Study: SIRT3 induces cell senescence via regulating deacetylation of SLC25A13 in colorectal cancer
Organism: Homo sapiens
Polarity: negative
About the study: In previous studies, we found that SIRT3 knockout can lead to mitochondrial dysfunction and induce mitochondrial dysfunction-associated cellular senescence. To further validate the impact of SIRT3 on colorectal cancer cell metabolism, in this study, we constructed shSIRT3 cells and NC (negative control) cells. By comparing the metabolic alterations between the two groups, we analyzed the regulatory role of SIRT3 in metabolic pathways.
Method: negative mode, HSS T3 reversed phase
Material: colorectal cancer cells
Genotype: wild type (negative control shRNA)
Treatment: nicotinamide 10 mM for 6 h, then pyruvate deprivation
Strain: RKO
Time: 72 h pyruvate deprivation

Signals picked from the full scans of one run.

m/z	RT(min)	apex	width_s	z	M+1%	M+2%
142.990	4.90	1.8e5	17	-	-	-
96.968	4.91	2.1e6	15	-	-	-
101.023	4.91	1.9e6	17	-	-	-
236.078	4.91	1.8e5	21	-	-	-
226.823	4.91	1.7e5	76	-	-	-
188.091	4.91	1.7e5	33	-	-	-
218.066	4.93	9.9e5	21	1	11	-
233.945	5.01	1.8e5	80	-	-	-
134.045	5.03	1.7e6	14	-	-	-
117.017	5.05	1.5e6	19	-	-	-
348.858	5.06	2.4e5	86	-	-	-
78.957	5.08	8.1e5	31	-	-	-
131.033	5.12	7.8e5	6	-	-	-
360.070	5.15	1.6e5	35	-	-	-
89.020	5.18	1.5e5	15	-	-	-
662.099	5.20	1.4e6	23	1	25	6
540.051	5.20	5.1e5	23	1	28	-
129.017	5.23	7.4e5	13	-	-	-
119.033	5.23	2.9e5	16	-	-	-
101.023	5.25	1.9e6	6	-	-	-
89.989	5.25	5.4e5	140	-	-	-
248.921	5.28	2.2e5	103	-	-	-
96.958	5.34	8.9e5	19	-	-	-
99.007	5.37	5.5e5	40	-	-	-
105.017	5.37	4.7e5	10	-	-	-
122.023	5.39	9.2e5	5	-	-	-
91.002	5.39	7.9e5	30	-	-	-
119.033	5.39	3.0e5	10	-	-	-
160.006	5.39	2.6e5	21	-	-	-
134.045	5.40	1.6e6	11	-	-	-
337.043	5.40	2.1e5	65	1	38	-
732.040	5.40	1.7e5	31	1	19	-
706.064	5.42	2.8e5	22	1	42	-
667.061	5.44	7.7e5	25	1	29	43
362.049	5.44	6.0e5	61	-	-	-
272.088	5.44	1.9e5	12	-	-	-
101.022	5.45	2.0e6	9	-	-	-
129.017	5.45	8.1e5	13	-	-	-
123.007	5.45	5.0e5	340	-	-	-
648.589	5.45	3.8e5	16	-	-	-
